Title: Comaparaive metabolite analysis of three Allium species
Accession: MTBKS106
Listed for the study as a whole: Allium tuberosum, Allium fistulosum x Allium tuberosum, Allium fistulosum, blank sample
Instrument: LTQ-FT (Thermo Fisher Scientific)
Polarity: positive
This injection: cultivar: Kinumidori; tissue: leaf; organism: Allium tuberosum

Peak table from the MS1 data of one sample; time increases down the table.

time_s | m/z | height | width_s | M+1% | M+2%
1224 | 386.015 | 3.4e4 | 27 | - | -
1225 | 198.185 | 2.2e4 | 22 | - | -
1227 | 966.426 | 4.9e4 | 8 | - | -
1227 | 966.627 | 4.2e4 | 8 | - | -
1227 | 1207.780 | 3.5e4 | 7 | - | -
1227 | 967.026 | 2.9e4 | 8 | - | -
1229 | 966.826 | 4.2e4 | 8 | - | -
1229 | 1208.033 | 3.0e4 | 7 | - | -
1230 | 818.413 | 2.0e4 | 8 | - | -
1230 | 391.222 | 1.6e4 | 7 | - | -
1232 | 408.259 | 8.5e4 | 7 | - | -
1232 | 405.176 | 7.0e4 | 10 | - | -
1232 | 323.073 | 6.2e4 | 9 | - | -
1232 | 389.217 | 4.4e4 | 9 | - | -
1232 | 610.193 | 3.8e4 | 7 | - | -
1232 | 491.157 | 3.3e4 | 7 | - | -
1232 | 284.619 | 2.6e4 | 7 | - | -
1234 | 1146.753 | 2.1e4 | 22 | - | -
1234 | 227.983 | 1.3e4 | 39 | - | -
1235 | 142.097 | 3.4e4 | 7 | - | -
1235 | 810.952 | 1.7e4 | 14 | - | -
1237 | 418.080 | 6.6e4 | 12 | - | -
1239 | 465.233 | 7.2e4 | 9 | - | -
1241 | 277.078 | 4.6e4 | 7 | - | -
1241 | 517.101 | 4.5e4 | 9 | - | -
1241 | 417.176 | 3.9e4 | 9 | - | -
1241 | 636.135 | 3.4e4 | 9 | - | -
1241 | 363.180 | 3.0e4 | 9 | - | -
1241 | 677.211 | 2.3e4 | 9 | - | -
1241 | 376.032 | 1.8e4 | 35 | - | -
1241 | 1018.503 | 1.8e4 | 9 | - | -
1242 | 623.291 | 5.9e4 | 16 | 49 | -
1242 | 640.317 | 3.7e4 | 9 | - | -
1242 | 630.111 | 2.9e4 | 16 | - | -
1242 | 391.284 | 2.3e4 | 54 | - | -
1244 | 392.191 | 3.8e4 | 7 | - | -
1244 | 337.041 | 3.0e4 | 7 | - | -
1244 | 983.439 | 2.8e4 | 7 | - | -
1246 | 949.261 | 6.5e4 | 12 | 41 | -
1248 | 408.259 | 5.6e4 | 7 | - | -
1248 | 142.098 | 4.5e4 | 18 | - | -
1250 | 453.233 | 6.2e4 | 7 | - | -
1250 | 373.222 | 4.4e4 | 16 | - | -
1250 | 1147.761 | 1.5e4 | 16 | - | -
1251 | 552.192 | 7.1e4 | 9 | - | -
1251 | 308.000 | 1.3e4 | 35 | - | -
1253 | 611.161 | 6.5e4 | 11 | - | -
1253 | 517.163 | 1.8e4 | 9 | - | -
1255 | 459.223 | 7.4e4 | 10 | - | -
1255 | 241.074 | 3.7e4 | 49 | - | -
1257 | 490.228 | 3.7e4 | 7 | - | -
1257 | 142.097 | 3.0e4 | 11 | - | -
1257 | 531.152 | 2.3e4 | 9 | - | -
1257 | 359.749 | 1.9e4 | 10 | - | -
1257 | 207.159 | 1.5e4 | 32 | - | -
1258 | 609.174 | 6.4e4 | 7 | - | -
1258 | 382.029 | 1.6e4 | 54 | - | -
1258 | 494.260 | 1.5e4 | 9 | - | -
1258 | 309.998 | 1.2e4 | 17 | - | -
1260 | 359.170 | 5.7e4 | 7 | - | -
1262 | 142.097 | 4.6e4 | 21 | - | -
1262 | 269.814 | 1.9e4 | 19 | - | -
1264 | 810.935 | 3.4e4 | 50 | - | -
1264 | 249.207 | 3.0e4 | 7 | - | -
1264 | 558.585 | 1.7e4 | 23 | - | -
1264 | 818.413 | 1.7e4 | 18 | - | -
1267 | 505.264 | 5.6e4 | 16 | 28 | -
1269 | 405.175 | 5.5e4 | 9 | - | -
1269 | 583.177 | 1.6e4 | 10 | - | -
1271 | 919.251 | 6.6e4 | 7 | - | -
1271 | 195.088 | 2.9e4 | 58 | - | -
1271 | 578.311 | 1.2e4 | 31 | - | -
1272 | 224.012 | 7.7e4 | 24 | - | -
1272 | 224.186 | 1.9e4 | 75 | - | -
1274 | 810.375 | 2.9e4 | 122 | 85 | -
1274 | 540.947 | 2.9e4 | 14 | - | -
1276 | 681.148 | 5.6e4 | 9 | - | -
1276 | 378.039 | 2.7e4 | 59 | - | -
1278 | 470.108 | 7.7e4 | 13 | - | -
1278 | 811.385 | 1.4e4 | 33 | - | -
1279 | 142.097 | 4.2e4 | 7 | - | -
1279 | 410.217 | 3.1e4 | 9 | - | -
1281 | 540.604 | 1.4e4 | 20 | - | -
1283 | 982.810 | 7.6e4 | 6 | 172 | -
1283 | 412.067 | 6.8e4 | 7 | - | -
1283 | 1474.753 | 5.0e4 | 7 | - | -
1283 | 266.233 | 4.2e4 | 102 | - | -
1283 | 431.119 | 3.1e4 | 9 | - | -
1283 | 812.419 | 2.0e4 | 33 | - | -
1283 | 376.032 | 2.0e4 | 72 | - | -
1283 | 359.744 | 1.7e4 | 37 | - | -
1283 | 810.844 | 1.3e4 | 43 | - | -
1285 | 983.196 | 6.0e4 | 7 | - | -
1285 | 610.294 | 2.6e4 | 77 | - | -
1285 | 628.194 | 2.1e4 | 13 | - | -
1285 | 453.233 | 2.0e4 | 17 | - | -
1287 | 459.223 | 4.5e4 | 9 | - | -
1287 | 609.219 | 1.6e4 | 37 | - | -
1289 | 224.012 | 7.1e4 | 28 | - | -
1289 | 825.393 | 5.0e4 | 8 | - | -
1289 | 825.643 | 3.3e4 | 9 | - | -
1289 | 330.099 | 2.7e4 | 8 | - | -
1291 | 142.097 | 5.2e4 | 31 | - | -
1291 | 241.074 | 5.0e4 | 31 | - | -
1291 | 1010.466 | 2.6e4 | 15 | - | -
1291 | 359.748 | 2.1e4 | 31 | - | -
1293 | 537.081 | 4.2e4 | 9 | - | -
1293 | 269.044 | 2.2e4 | 9 | - | -
1293 | 418.134 | 2.1e4 | 9 | - | -
1295 | 386.015 | 4.0e4 | 58 | - | -
1295 | 302.020 | 1.6e4 | 100 | - | -
1296 | 249.206 | 4.4e4 | 119 | - | -
1296 | 1120.729 | 2.0e4 | 11 | - | -
1298 | 611.168 | 1.2e4 | 51 | - | -
1300 | 405.175 | 6.7e4 | 11 | - | -
1302 | 949.261 | 8.5e4 | 7 | - | -
1302 | 554.176 | 2.1e4 | 49 | - | -
1304 | 810.884 | 2.3e4 | 51 | - | -
1306 | 236.114 | 1.4e4 | 11 | - | -
1307 | 810.936 | 3.1e4 | 21 | - | -
1307 | 435.259 | 2.2e4 | 13 | - | -
1309 | 747.108 | 4.9e4 | 7 | - | -
1309 | 142.098 | 4.7e4 | 42 | - | -
1309 | 418.135 | 4.5e4 | 13 | - | -
1309 | 496.053 | 3.8e4 | 11 | - | -
1309 | 620.068 | 3.7e4 | 11 | - | -
1309 | 1009.383 | 2.8e4 | 28 | - | -
1309 | 1010.968 | 2.6e4 | 16 | - | -
1309 | 383.097 | 2.2e4 | 13 | - | -
1311 | 195.088 | 2.5e4 | 18 | - | -
1311 | 818.413 | 2.0e4 | 13 | - | -
1311 | 207.159 | 1.3e4 | 46 | - | -
1313 | 382.113 | 3.6e4 | 7 | - | -
1313 | 190.071 | 1.6e4 | 51 | - | -
1315 | 789.376 | 5.9e4 | 9 | - | -
1315 | 1003.466 | 2.3e4 | 9 | - | -
1315 | 795.292 | 1.8e4 | 9 | - | -
1316 | 224.012 | 7.0e4 | 21 | - | -
1316 | 490.137 | 6.3e4 | 9 | - | -
1316 | 614.151 | 6.1e4 | 10 | - | -
1316 | 806.402 | 3.8e4 | 9 | - | -
1316 | 1007.507 | 3.4e4 | 12 | 110 | -
1318 | 395.198 | 4.4e4 | 12 | - | -
1318 | 266.232 | 3.3e4 | 9 | - | -
1318 | 315.093 | 2.3e4 | 7 | - | -
1320 | 637.215 | 5.6e4 | 9 | - | -
1320 | 241.074 | 4.7e4 | 25 | - | -
1321 | 198.185 | 2.0e4 | 37 | - | -
1321 | 208.082 | 1.6e4 | 29 | - | -
1323 | 224.012 | 7.3e4 | 16 | - | -
1323 | 488.307 | 2.3e4 | 15 | - | -
1325 | 988.974 | 4.1e4 | 8 | - | -
1325 | 339.108 | 3.8e4 | 8 | - | -
1325 | 435.259 | 2.0e4 | 10 | - | -
1325 | 239.212 | 1.9e4 | 15 | - | -
1325 | 223.063 | 1.5e4 | 9 | - | -
1327 | 576.078 | 6.0e4 | 8 | - | -
1327 | 767.148 | 5.6e4 | 7 | - | -
1327 | 525.233 | 4.4e4 | 7 | - | -
1327 | 965.392 | 3.9e4 | 7 | - | -
1328 | 373.222 | 6.4e4 | 17 | - | -
1328 | 470.260 | 2.6e4 | 12 | - | -
1330 | 453.233 | 8.5e4 | 17 | 33 | -
1330 | 337.041 | 5.4e4 | 15 | - | -
1330 | 477.233 | 4.0e4 | 9 | - | -
1330 | 391.284 | 2.5e4 | 33 | - | -
1334 | 376.042 | 3.4e4 | 73 | - | -
1334 | 302.020 | 1.7e4 | 53 | - | -
1334 | 681.590 | 1.7e4 | 9 | - | -
1334 | 811.375 | 1.5e4 | 17 | - | -
1335 | 354.067 | 3.2e4 | 15 | - | -
1337 | 359.750 | 1.9e4 | 14 | - | -
1337 | 419.191 | 1.9e4 | 14 | - | -
1337 | 945.315 | 1.8e4 | 12 | - | -
1337 | 1146.754 | 1.6e4 | 31 | 90 | -
1337 | 1147.086 | 1.6e4 | 10 | - | -
1337 | 872.293 | 1.4e4 | 10 | - | -
1339 | 386.015 | 5.3e4 | 65 | - | -
1340 | 461.165 | 1.8e4 | 10 | - | -
1342 | 224.012 | 8.4e4 | 12 | - | -
1342 | 224.186 | 1.7e4 | 54 | - | -
1342 | 435.259 | 1.7e4 | 7 | - | -
1342 | 541.282 | 1.3e4 | 10 | - | -
1344 | 518.242 | 5.9e4 | 8 | - | -
1344 | 142.097 | 4.7e4 | 10 | - | -
1344 | 395.191 | 3.7e4 | 13 | - | -
1344 | 282.101 | 2.0e4 | 67 | - | -
1345 | 521.332 | 4.4e4 | 8 | - | -
1345 | 587.307 | 3.5e4 | 13 | - | -
1345 | 475.218 | 2.7e4 | 10 | - | -
1345 | 558.920 | 1.9e4 | 17 | - | -
1345 | 470.357 | 1.7e4 | 19 | - | -
1345 | 308.000 | 1.2e4 | 36 | - | -
1347 | 380.037 | 1.3e4 | 90 | - | -
1349 | 459.223 | 4.3e4 | 8 | - | -
1349 | 315.093 | 2.7e4 | 32 | - | -
1349 | 1085.508 | 2.5e4 | 7 | - | -
1349 | 195.088 | 2.4e4 | 82 | - | -
1349 | 208.082 | 1.6e4 | 11 | - | -
1350 | 696.193 | 3.7e4 | 10 | - | -
